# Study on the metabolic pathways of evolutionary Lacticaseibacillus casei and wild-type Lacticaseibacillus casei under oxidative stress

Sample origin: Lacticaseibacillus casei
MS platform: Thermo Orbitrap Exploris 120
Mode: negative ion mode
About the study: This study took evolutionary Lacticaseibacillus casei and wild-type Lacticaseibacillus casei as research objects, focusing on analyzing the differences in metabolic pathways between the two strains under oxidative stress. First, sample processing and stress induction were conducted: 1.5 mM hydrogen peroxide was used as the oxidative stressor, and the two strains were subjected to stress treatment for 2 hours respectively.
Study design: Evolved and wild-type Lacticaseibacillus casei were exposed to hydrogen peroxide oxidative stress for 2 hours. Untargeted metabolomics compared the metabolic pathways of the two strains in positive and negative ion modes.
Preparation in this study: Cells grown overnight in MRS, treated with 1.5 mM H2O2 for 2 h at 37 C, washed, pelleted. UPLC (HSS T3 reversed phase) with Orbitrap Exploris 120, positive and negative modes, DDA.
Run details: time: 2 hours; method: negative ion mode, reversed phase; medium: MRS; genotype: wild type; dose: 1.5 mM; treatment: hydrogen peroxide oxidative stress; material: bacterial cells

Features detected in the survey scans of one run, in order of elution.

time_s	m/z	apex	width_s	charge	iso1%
199	213.0883	4.3e5	2	-	-
199	290.1150	4.1e5	2	-	-
199	452.2505	4.0e5	2	-	-
199	370.1622	2.8e6	2	1	14
199	624.3370	1.8e6	2	1	31
199	322.1541	1.5e6	2	-	-
199	447.2253	8.5e5	2	-	-
199	456.2101	7.7e5	5	-	-
199	573.3615	4.4e5	1	-	-
199	298.1411	3.0e6	2	1	15
199	810.4029	8.4e5	2	1	50
199	740.3589	8.4e5	2	-	-
199	714.3323	6.8e5	3	-	-
199	853.4093	5.9e5	2	1	43
199	689.2915	5.6e5	2	-	-
199	556.2264	4.5e5	6	1	29
200	322.1147	1.4e6	3	1	17
200	314.1361	8.9e5	2	-	-
200	786.4024	7.1e5	2	1	34
200	651.2563	6.8e5	2	1	30
200	371.1571	6.0e5	2	-	-
200	449.2045	5.3e5	6	-	-
200	324.1930	4.5e5	3	-	-
200	75.7070	4.0e5	2	-	-
200	324.1572	3.1e6	2	1	16
200	546.7351	2.3e6	2	2	62
200	243.1717	1.2e6	2	-	-
200	739.3639	7.3e5	4	-	-
200	573.3259	6.4e5	2	1	28
200	433.1365	5.9e5	2	-	-
200	709.3529	4.6e5	2	-	-
200	235.1090	4.6e5	2	-	-
200	252.0880	1.3e6	2	-	-
200	284.1255	1.2e6	2	-	-
200	356.1465	1.2e6	2	1	16
200	611.2679	8.0e5	2	1	38
200	612.3004	6.7e5	3	-	-
200	499.2038	6.3e5	2	-	-
200	553.2634	6.3e5	4	1	30
200	523.2169	4.8e5	2	-	-
201	260.1043	2.0e6	2	1	14
201	655.3430	8.0e5	2	-	-
201	539.2843	7.1e5	2	-	-
201	470.1908	5.9e5	3	-	-
201	318.1099	4.4e5	2	-	-
201	744.3407	2.8e6	2	1	43
201	509.2734	1.4e6	2	1	25
201	596.2696	1.3e6	3	1	23
201	802.9075	8.8e5	2	2	95
201	287.1252	7.9e5	3	-	-
201	187.0726	7.9e5	2	-	-
201	230.1149	4.1e5	2	-	-
201	144.0667	3.9e5	4	-	-
201	406.1983	3.9e5	2	-	-
201	693.3224	1.8e6	3	1	37
201	869.4391	1.2e6	2	1	39
201	804.3551	9.4e5	3	1	51
201	175.0614	9.0e5	2	-	-
201	299.1153	8.3e5	2	1	25
201	551.3206	7.6e5	2	-	-
201	293.1510	6.1e5	2	-	-
201	528.2672	4.9e5	3	-	-
201	487.2414	4.7e5	8	-	-
201	606.3265	4.0e5	2	-	-
201	632.2695	3.2e6	2	1	38
201	330.2038	2.9e6	3	1	20
201	271.1665	1.9e6	9	1	14
201	433.2110	8.5e5	3	-	-
201	325.1197	7.8e5	2	-	-
201	834.3923	5.1e5	2	-	-
201	769.8501	4.8e5	3	2	84
201	388.1516	4.4e5	3	-	-
201	274.1201	3.9e5	2	-	-
202	443.1788	3.0e6	3	1	20
202	557.2948	7.9e5	2	-	-
202	509.2382	5.7e5	3	-	-
202	834.9243	5.1e5	3	2	88
202	350.1724	4.3e5	3	-	-
202	911.4267	4.1e5	3	-	-
202	82.2667	4.0e5	2	-	-
202	366.1804	4.0e5	3	-	-
202	555.3158	1.8e6	2	1	33
202	721.3902	5.7e5	2	-	-
202	316.1881	2.9e6	6	1	13
202	598.3215	1.6e6	2	1	23
202	491.2184	1.2e6	2	-	-
202	401.2408	1.2e6	2	1	19
202	911.9202	9.2e5	3	2	72
202	498.2942	4.9e5	2	1	37
202	408.1775	3.9e5	3	-	-
202	573.2674	3.9e5	2	-	-
203	553.2313	2.9e6	4	1	34
203	610.2852	2.2e6	2	1	25
203	342.1672	1.5e6	2	1	14
203	339.1663	5.7e5	2	-	-
203	866.3913	1.9e6	2	1	43
203	805.4225	1.8e6	2	1	40
203	486.2572	6.8e5	8	-	-
203	637.3573	6.1e5	2	1	43
203	738.3252	4.8e5	2	-	-
203	872.9189	4.7e5	2	2	136
203	400.2203	4.5e5	3	-	-
203	697.3175	1.6e6	3	1	34
203	726.3805	1.5e6	3	1	37
203	778.4117	1.4e6	2	1	38
203	312.1568	1.4e6	2	-	-
203	922.4290	1.0e6	2	1	52
203	227.1403	1.0e6	2	-	-
203	678.2987	8.7e5	2	2	68
203	826.3980	7.8e5	5	1	43
203	492.2234	5.5e5	3	-	-
203	355.1625	3.0e6	3	1	14
203	733.3174	2.3e6	3	1	42
203	770.3719	2.1e6	3	-	-
203	682.3413	2.0e6	2	1	45
203	545.2835	1.7e6	3	1	42
203	545.2383	9.8e5	2	1	36
203	575.2839	5.9e5	2	-	-
203	558.2782	5.0e5	2	-	-
203	447.1893	4.8e5	6	-	-
203	445.2309	4.6e5	14	-	-
203	739.3280	4.6e5	3	-	-
204	636.3011	3.3e6	2	1	32
204	592.2665	2.7e6	2	1	30
204	344.1829	1.7e6	6	1	17
204	771.3532	1.1e6	3	1	42
204	415.2202	8.2e5	10	1	23
204	263.1406	6.3e5	2	-	-
204	863.7835	4.8e5	4	2	72
204	535.2890	4.7e5	3	-	-
204	378.2037	4.7e5	2	-	-
204	537.3050	4.5e5	2	-	-
204	561.2693	4.5e5	2	-	-
204	475.2575	4.4e5	3	-	-
204	651.3477	4.0e5	2	-	-
204	300.1932	3.0e6	3	1	15
204	887.4287	2.7e6	2	1	51
204	358.1985	2.2e6	5	1	16
204	720.3045	2.0e6	2	-	-
204	189.0770	1.4e6	2	-	-
204	711.3333	1.2e6	2	1	28
204	401.2047	9.8e5	3	1	18
204	465.1991	9.4e5	2	-	-
204	303.1200	7.6e5	2	-	-
204	657.3232	5.0e5	2	-	-
204	685.3532	4.7e5	2	-	-
204	181.0620	4.1e5	2	-	-
204	336.1699	4.0e5	2	-	-
204	640.3320	2.9e6	2	1	35
204	769.3753	1.4e6	3	-	-
204	223.1090	1.1e6	2	-	-
204	843.8136	8.0e5	2	2	95
204	374.1571	7.1e5	2	-	-
204	774.3909	6.0e5	2	1	41
204	812.4433	5.9e5	2	1	42
204	794.8440	5.6e5	2	1	39
204	419.2076	5.2e5	2	-	-
204	541.2288	4.2e5	3	-	-
204	269.1145	4.1e5	2	-	-
204	522.2210	3.9e5	2	-	-
204	567.2792	9.0e5	2	1	24
204	962.4554	7.9e5	2	2	108
204	669.3113	6.4e5	2	1	57
204	631.3109	6.2e5	2	1	42
204	548.2000	5.8e5	2	-	-
204	514.2164	5.7e5	3	-	-
204	656.3263	5.1e5	6	-	-
204	702.3327	4.9e5	3	-	-
204	642.3112	4.7e5	7	-	-
205	188.0930	2.0e6	2	-	-
205	665.3641	2.0e6	2	1	25
205	298.0936	1.8e6	4	1	17
205	690.3113	1.8e6	2	1	38
205	441.2000	1.7e6	3	1	18
205	854.4281	1.5e6	3	1	48
205	413.1684	8.2e5	3	-	-
205	741.3796	8.0e5	2	1	37
205	272.1044	7.8e5	2	-	-
205	178.0512	7.7e5	4	-	-
205	388.1727	7.2e5	2	-	-
205	479.2150	5.6e5	3	1	36
205	137.0245	5.4e5	2	-	-
205	389.1462	4.6e5	3	-	-
205	565.2639	4.6e5	3	-	-
205	334.1776	4.5e5	2	-	-
205	608.3423	2.5e6	2	1	32
205	243.1717	1.3e6	3	1	12
205	811.4220	9.4e5	2	-	-
205	413.2044	6.7e5	3	-	-
205	544.2818	4.8e5	2	-	-
205	318.1465	4.2e5	3	-	-
205	79.3135	4.1e5	2	-	-
205	795.3418	4.0e5	2	2	54
205	527.2841	3.0e6	2	1	25
205	779.8808	2.6e6	3	2	70
205	568.2619	9.2e5	2	1	41
205	893.4398	8.1e5	2	1	41
205	324.1571	5.4e5	3	-	-
205	555.2797	4.4e5	4	-	-
206	655.3432	2.2e6	2	1	26
